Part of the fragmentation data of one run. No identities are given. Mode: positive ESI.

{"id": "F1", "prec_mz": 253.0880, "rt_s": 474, "peakList": [[195.037, 999], [116.969, 700], [59.064, 415], [253.089, 96], [134.979, 59], [152.989, 27], [88.937, 26], [114.953, 24]]}

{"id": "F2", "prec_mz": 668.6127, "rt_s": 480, "peakList": [[577.514, 999], [339.295, 996], [313.275, 827], [668.609, 770], [100.113, 261], [632.618, 201], [633.569, 179], [369.348, 119], [371.359, 103], [666.451, 92], [123.136, 79], [339.321, 65], [265.252, 58], [442.001, 56], [247.248, 56], [239.236, 55], [59.064, 34], [369.323, 34], [83.092, 32], [312.306, 31], [74.065, 31], [257.261, 28], [633.529, 22]]}

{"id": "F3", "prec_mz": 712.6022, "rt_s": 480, "peakList": [[712.602, 999], [439.346, 486], [523.469, 387], [467.378, 365], [411.315, 110], [369.355, 62], [453.350, 46], [389.309, 40], [155.108, 38], [339.290, 35], [710.340, 34], [211.207, 24], [239.235, 23], [495.427, 23], [361.285, 19], [331.228, 18], [467.344, 16], [425.332, 16], [695.571, 13], [67.057, 12], [109.099, 11], [387.297, 10]]}

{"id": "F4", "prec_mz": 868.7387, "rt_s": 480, "peakList": [[810.603, 999], [184.073, 512], [808.710, 98], [185.078, 68], [838.630, 65], [674.573, 58], [865.834, 44], [851.662, 44], [810.660, 43], [808.687, 43], [727.613, 40], [808.667, 36], [792.695, 35], [640.584, 32], [823.707, 29], [820.652, 29], [685.613, 26], [792.650, 25], [836.657, 22], [837.621, 22], [823.642, 22], [812.604, 21], [810.707, 21]]}

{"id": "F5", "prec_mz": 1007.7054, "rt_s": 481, "peakList": [[813.680, 999], [1007.705, 208], [184.074, 128], [617.509, 35], [795.684, 25], [876.677, 20]]}

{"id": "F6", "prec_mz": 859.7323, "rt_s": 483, "peakList": [[801.682, 999], [859.724, 224], [184.074, 215]]}

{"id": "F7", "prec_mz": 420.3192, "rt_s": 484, "peakList": [[420.322, 999], [325.035, 181], [411.312, 168], [162.947, 103], [313.006, 87], [385.354, 81], [403.368, 63], [411.328, 57], [264.267, 53], [309.050, 48], [149.025, 45], [268.977, 35], [222.013, 35], [118.920, 32], [360.050, 30], [136.933, 27], [240.028, 27], [299.276, 27], [150.027, 26], [255.986, 25], [162.965, 25], [184.069, 24], [403.309, 24], [127.150, 18], [116.970, 17], [184.081, 16], [180.953, 16], [367.327, 15]]}

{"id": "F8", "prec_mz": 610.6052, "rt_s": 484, "peakList": [[313.268, 999], [575.498, 775], [337.272, 496], [59.063, 402], [339.301, 290], [326.311, 244], [236.238, 242], [575.540, 162], [355.066, 127], [592.568, 110], [123.121, 50], [282.286, 38], [264.268, 37]]}

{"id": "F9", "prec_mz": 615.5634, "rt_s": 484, "peakList": [[580.528, 999], [615.561, 421], [315.279, 221], [341.296, 208], [314.275, 179], [340.292, 156], [342.296, 103], [598.535, 93], [316.284, 83], [313.273, 76], [339.290, 57], [578.521, 53], [579.531, 50]]}

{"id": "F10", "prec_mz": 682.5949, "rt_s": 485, "peakList": [[682.604, 999], [665.461, 239], [88.077, 210], [609.400, 79], [664.621, 55], [553.343, 51], [552.320, 42], [369.344, 41], [608.402, 39], [646.603, 37], [497.274, 34], [664.639, 33], [577.562, 25], [647.559, 25], [496.279, 18], [628.596, 16], [609.383, 16], [665.513, 12], [646.574, 12], [298.281, 11], [265.252, 10], [369.390, 9], [342.915, 9], [665.566, 8], [664.576, 8], [70.070, 8], [595.574, 8], [577.580, 8]]}

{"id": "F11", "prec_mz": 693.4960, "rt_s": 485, "peakList": [[693.499, 999], [633.477, 315], [321.211, 210], [295.197, 44], [576.586, 41], [377.240, 34], [576.563, 32], [594.586, 23], [339.224, 18], [313.206, 16], [579.518, 11], [264.267, 11], [578.520, 10], [369.226, 9], [558.551, 8], [377.218, 7]]}

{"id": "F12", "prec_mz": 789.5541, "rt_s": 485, "peakList": [[195.036, 999], [184.074, 378], [789.543, 124], [185.077, 54], [116.968, 46]]}

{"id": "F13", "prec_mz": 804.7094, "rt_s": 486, "peakList": [[184.074, 999], [185.076, 376], [186.077, 226], [746.610, 56], [761.538, 47], [802.132, 46], [621.483, 46], [786.685, 36], [745.460, 35], [187.083, 31]]}

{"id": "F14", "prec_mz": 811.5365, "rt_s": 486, "peakList": [[617.509, 999], [793.674, 536], [217.019, 401], [184.073, 261], [811.524, 255], [631.622, 200], [262.253, 78], [613.609, 56], [263.256, 42], [630.612, 34], [649.635, 33]]}

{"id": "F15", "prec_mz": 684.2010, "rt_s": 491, "peakList": [[684.202, 999], [429.088, 299], [341.018, 195], [355.071, 121], [221.085, 50], [281.052, 37], [207.033, 28], [400.987, 26], [267.000, 26], [295.106, 14], [359.028, 13], [147.066, 13], [489.053, 10], [475.004, 10], [73.049, 8], [324.986, 8], [445.124, 7]]}

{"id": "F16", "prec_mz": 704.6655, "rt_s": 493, "peakList": [[704.661, 999], [59.063, 109], [628.599, 40], [184.074, 31], [702.426, 7], [646.612, 6], [185.079, 5], [262.250, 5]]}

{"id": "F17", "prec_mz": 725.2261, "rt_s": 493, "peakList": [[621.044, 999], [603.025, 541], [427.018, 463], [725.230, 325], [643.539, 172], [643.503, 86], [195.034, 81], [59.063, 80], [324.908, 71], [665.023, 70], [621.005, 65], [449.002, 50], [542.490, 37], [637.033, 34], [665.005, 29], [453.377, 29], [397.064, 27], [666.480, 26], [666.511, 26], [365.276, 26], [644.004, 26], [59.077, 24], [415.044, 21]]}

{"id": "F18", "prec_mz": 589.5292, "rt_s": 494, "peakList": [[589.524, 999], [59.063, 402], [395.063, 13]]}

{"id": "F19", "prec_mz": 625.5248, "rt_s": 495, "peakList": [[625.522, 999], [59.063, 265], [221.084, 167], [237.084, 161], [208.036, 138], [295.104, 138], [431.119, 120], [195.035, 113], [608.207, 112], [370.119, 109], [369.125, 107], [296.096, 104], [590.539, 75], [222.091, 71], [207.033, 67], [281.052, 59], [222.081, 49], [369.108, 41], [147.063, 35], [148.066, 28], [371.069, 26], [565.320, 24], [294.195, 23], [518.822, 23], [282.050, 23], [355.063, 21], [607.596, 17], [545.406, 16]]}

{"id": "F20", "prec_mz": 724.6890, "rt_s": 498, "peakList": [[724.694, 999], [621.026, 88], [579.546, 85], [59.062, 69], [579.515, 67], [577.510, 61], [361.279, 58], [664.479, 39], [361.287, 39], [425.341, 21], [184.065, 14], [177.116, 13], [666.634, 13]]}

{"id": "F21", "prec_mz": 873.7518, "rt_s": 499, "peakList": [[815.697, 999], [184.074, 175], [873.750, 130]]}

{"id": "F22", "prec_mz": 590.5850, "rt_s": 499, "peakList": [[590.582, 999], [236.242, 208], [250.251, 167], [448.992, 82], [224.239, 80], [371.361, 72], [268.266, 72], [572.572, 60], [254.250, 54], [370.369, 52], [449.014, 41], [59.064, 28], [369.369, 25], [371.351, 24], [572.598, 23], [427.310, 20], [354.375, 18], [135.117, 17], [264.270, 16], [555.499, 15], [530.984, 15], [59.073, 11], [264.284, 11], [370.347, 9], [572.556, 8], [508.309, 7], [427.007, 7], [81.072, 6]]}

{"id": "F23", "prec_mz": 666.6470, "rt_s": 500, "peakList": [[666.640, 999], [648.624, 180], [369.342, 145], [631.558, 140], [59.063, 63], [337.274, 60], [282.278, 46], [300.292, 22], [630.606, 17], [339.284, 16], [341.306, 15], [311.290, 15], [367.312, 13], [264.273, 11], [590.571, 11], [318.291, 10], [630.631, 9], [608.543, 8], [340.296, 8], [606.984, 7], [649.580, 7], [497.254, 6], [408.382, 5], [245.235, 5]]}

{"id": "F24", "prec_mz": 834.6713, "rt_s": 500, "peakList": [[834.663, 999], [361.273, 105], [474.370, 84], [693.620, 76], [632.638, 36], [776.647, 34], [805.146, 34], [614.627, 24], [184.075, 19], [484.287, 12], [794.577, 11], [831.989, 10], [392.386, 8], [815.708, 7], [805.635, 7], [518.854, 6], [376.392, 6], [831.945, 5]]}

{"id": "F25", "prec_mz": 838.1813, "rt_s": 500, "peakList": [[778.608, 999], [779.609, 823], [654.616, 615], [655.615, 323], [838.184, 123], [836.032, 20]]}

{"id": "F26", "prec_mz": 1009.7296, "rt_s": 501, "peakList": [[815.701, 999], [1009.727, 253], [184.074, 138]]}

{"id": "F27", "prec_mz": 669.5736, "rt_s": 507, "peakList": [[669.566, 999], [59.063, 123], [370.354, 36], [195.039, 18], [369.206, 13], [441.974, 10], [341.319, 9], [370.376, 6], [353.277, 6]]}

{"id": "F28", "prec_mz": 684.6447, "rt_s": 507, "peakList": [[684.649, 999], [666.642, 330], [648.627, 232], [280.266, 31], [316.285, 27], [334.294, 19], [369.356, 16], [298.272, 14], [368.403, 13], [368.381, 13], [341.010, 12], [280.257, 12], [682.471, 12], [430.087, 11], [422.383, 11], [282.279, 11], [281.246, 10], [643.278, 9], [393.037, 9], [630.635, 9], [452.415, 9], [334.313, 8], [422.405, 8], [263.245, 8], [411.311, 7], [385.354, 7], [495.439, 7], [296.301, 7]]}

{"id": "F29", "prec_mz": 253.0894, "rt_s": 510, "peakList": [[195.036, 999], [116.968, 773], [59.063, 502], [253.089, 113], [134.979, 79], [88.937, 30], [152.990, 29], [114.952, 29]]}

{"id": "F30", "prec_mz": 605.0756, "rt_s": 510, "peakList": [[217.017, 999], [411.046, 717], [264.269, 505], [586.597, 109], [605.074, 100], [265.273, 79], [282.276, 63], [574.590, 50], [252.265, 41], [578.649, 33], [587.598, 21]]}

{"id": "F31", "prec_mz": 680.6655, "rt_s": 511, "peakList": [[680.664, 999], [59.063, 200], [663.451, 126], [604.600, 61], [607.390, 36], [495.267, 31], [264.268, 31], [551.326, 21], [662.637, 10], [621.045, 9], [622.593, 8], [439.208, 8], [622.619, 7], [519.427, 7], [381.307, 6], [491.411, 6], [678.454, 5], [678.483, 5]]}

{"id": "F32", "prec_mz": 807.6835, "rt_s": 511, "peakList": [[807.675, 999], [747.591, 115], [59.063, 52], [748.546, 29], [184.073, 27], [645.581, 20], [745.531, 19], [749.611, 18], [430.342, 16], [431.342, 14], [804.958, 12], [748.596, 8], [645.626, 7], [431.319, 7], [624.500, 6], [748.478, 6], [747.495, 6], [670.604, 6]]}

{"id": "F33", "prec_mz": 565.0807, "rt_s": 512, "peakList": [[371.054, 999], [195.035, 280], [329.006, 137], [565.084, 67], [310.998, 57], [116.969, 32], [268.950, 32], [353.042, 32]]}

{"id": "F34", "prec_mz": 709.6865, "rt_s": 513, "peakList": [[709.682, 999], [604.598, 839], [264.266, 359], [622.615, 207], [630.636, 164], [648.640, 118], [236.237, 105], [59.063, 98], [622.595, 95], [604.647, 78], [586.600, 61], [646.627, 43], [632.611, 42], [586.574, 40], [282.283, 39], [224.234, 25], [195.023, 24]]}

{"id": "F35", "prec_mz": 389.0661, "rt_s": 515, "peakList": [[195.036, 999], [116.968, 276], [371.054, 211], [389.064, 70], [134.978, 48], [152.988, 22]]}

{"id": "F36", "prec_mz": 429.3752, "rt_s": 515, "peakList": [[429.370, 999], [371.053, 484], [195.038, 231], [165.092, 128], [383.332, 109], [191.112, 66], [401.344, 57], [163.113, 55], [329.012, 46], [268.952, 45], [149.096, 45], [205.124, 42], [116.967, 42], [59.063, 39], [193.029, 38], [177.094, 33], [311.007, 32], [235.074, 26], [353.050, 21], [264.989, 19], [376.948, 18], [371.322, 18], [306.835, 16], [289.236, 16], [275.182, 15], [175.114, 15], [256.955, 15], [237.082, 14]]}

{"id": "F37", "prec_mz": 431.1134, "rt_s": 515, "peakList": [[237.083, 999], [195.035, 649], [116.967, 149], [431.111, 78], [134.977, 29]]}

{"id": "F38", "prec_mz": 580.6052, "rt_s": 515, "peakList": [[545.520, 999], [254.261, 686], [562.581, 569], [285.295, 516], [286.316, 465], [563.553, 352], [340.365, 338], [268.291, 315], [563.496, 290], [268.310, 275], [562.611, 218], [562.527, 217], [506.544, 206], [240.263, 190], [312.318, 162], [285.242, 155], [563.587, 145], [284.289, 129], [95.093, 119], [312.333, 108], [223.075, 91], [386.339, 60], [95.083, 60], [83.087, 56]]}

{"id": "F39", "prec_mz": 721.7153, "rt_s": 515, "peakList": [[604.598, 999], [580.531, 506], [622.614, 295], [721.707, 285], [236.237, 175], [59.063, 169], [451.217, 155], [264.269, 132], [622.648, 94], [586.607, 92], [606.586, 89], [433.359, 57], [184.074, 54], [661.500, 47], [606.536, 45], [604.653, 43], [254.256, 40], [633.490, 36], [427.334, 30], [586.572, 26]]}

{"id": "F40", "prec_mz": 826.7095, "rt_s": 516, "peakList": [[808.698, 999], [646.651, 466], [264.266, 182], [184.073, 79], [628.629, 67], [278.281, 55], [664.671, 53], [628.657, 48], [664.642, 39], [493.384, 28], [195.035, 21]]}

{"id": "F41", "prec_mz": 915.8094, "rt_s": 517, "peakList": [[856.630, 999], [721.480, 905], [253.089, 706], [615.412, 397], [195.032, 268], [912.727, 258], [833.566, 246], [833.643, 246], [721.550, 229], [808.624, 182], [749.492, 175], [617.432, 159], [556.337, 151], [59.064, 148], [268.119, 105], [587.380, 103], [853.615, 94], [816.695, 61], [630.603, 54], [135.028, 50]]}

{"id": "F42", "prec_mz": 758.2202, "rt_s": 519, "peakList": [[758.220, 999], [281.051, 181], [503.104, 149], [429.086, 116], [341.016, 89], [415.036, 64], [355.070, 59], [184.073, 48], [221.084, 42], [147.065, 19], [326.966, 17], [207.032, 17], [299.060, 14], [295.104, 10], [267.000, 10], [755.793, 6], [369.125, 6], [475.001, 5], [741.530, 5], [359.028, 5]]}

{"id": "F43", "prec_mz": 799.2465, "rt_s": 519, "peakList": [[411.047, 999], [799.245, 948], [217.018, 600], [605.074, 299], [587.054, 102], [59.063, 88], [781.086, 40], [393.040, 32]]}

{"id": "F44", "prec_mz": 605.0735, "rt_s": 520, "peakList": [[217.018, 999], [411.045, 999], [605.075, 111], [587.077, 26]]}

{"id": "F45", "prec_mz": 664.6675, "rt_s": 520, "peakList": [[664.667, 999], [646.638, 460], [59.063, 146], [279.289, 86], [278.284, 66], [629.536, 64], [280.287, 62], [608.397, 60], [647.530, 50], [628.628, 45], [647.674, 45], [552.329, 41], [496.264, 31], [662.526, 29], [628.606, 20], [262.249, 19], [369.350, 15], [616.630, 14], [605.061, 14], [266.277, 13], [644.626, 13], [606.625, 12], [646.908, 11], [647.578, 11], [250.250, 11], [549.495, 10], [296.297, 10], [365.305, 10]]}

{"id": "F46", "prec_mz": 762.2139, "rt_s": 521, "peakList": [[762.211, 999], [184.072, 310], [283.053, 102], [505.106, 79], [507.107, 63], [417.030, 57], [506.119, 55], [433.084, 55], [343.008, 52], [281.051, 47], [663.474, 45], [644.604, 40], [760.140, 39], [431.097, 36], [644.618, 36], [278.290, 35], [185.081, 33], [479.011, 31], [419.023, 29], [644.646, 27], [284.061, 24], [463.966, 23], [344.008, 19], [680.582, 18], [166.066, 18], [645.602, 18], [416.035, 14], [341.011, 13]]}

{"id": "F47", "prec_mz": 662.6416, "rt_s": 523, "peakList": [[644.631, 999], [662.643, 213], [264.268, 212], [278.284, 153], [626.623, 77], [296.296, 31], [266.280, 28], [282.280, 21]]}

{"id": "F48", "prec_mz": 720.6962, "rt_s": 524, "peakList": [[720.696, 999], [579.534, 240], [59.062, 75], [184.074, 37], [644.640, 22], [605.569, 19], [369.344, 17], [605.548, 14], [633.632, 11], [644.655, 9], [605.525, 9], [644.609, 7], [327.301, 6], [703.573, 6], [662.573, 5], [660.584, 5], [603.606, 5]]}

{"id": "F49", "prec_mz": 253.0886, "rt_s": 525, "peakList": [[195.036, 999], [116.968, 741], [59.063, 421], [253.089, 129], [134.979, 60], [88.938, 31], [114.953, 31], [152.989, 27]]}

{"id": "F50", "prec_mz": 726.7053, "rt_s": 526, "peakList": [[726.706, 999], [685.427, 159], [668.628, 136], [59.063, 112], [668.656, 98], [611.523, 74], [667.513, 69], [709.537, 67], [337.266, 52], [579.528, 48], [370.364, 35], [453.357, 35], [709.613, 33], [690.662, 33], [621.620, 31], [425.317, 31], [575.480, 30], [523.498, 29], [668.577, 26], [427.393, 26], [622.069, 25], [371.372, 24], [369.357, 24], [88.077, 23], [537.485, 23], [308.296, 22], [709.497, 20], [668.691, 19]]}

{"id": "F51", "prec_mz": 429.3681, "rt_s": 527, "peakList": [[429.372, 999], [371.056, 565], [195.037, 255], [165.092, 157], [383.339, 84], [163.112, 59], [329.006, 58], [116.968, 46], [383.316, 40], [191.109, 37], [149.096, 31], [235.073, 29], [268.952, 27], [353.047, 27], [311.004, 25], [345.280, 23], [205.121, 23], [310.994, 22], [227.174, 18], [219.146, 17], [370.955, 17], [193.028, 16], [59.062, 16], [319.215, 15], [237.083, 15], [184.859, 14], [359.301, 14], [201.135, 13]]}

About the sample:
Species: Homo sapiens
Run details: clinical group: treatment-resistant depression; treatment: electroconvulsive therapy; time: about 3 weeks, before tenth ECT; method: QTOF positive mode; material: blood plasma
Project: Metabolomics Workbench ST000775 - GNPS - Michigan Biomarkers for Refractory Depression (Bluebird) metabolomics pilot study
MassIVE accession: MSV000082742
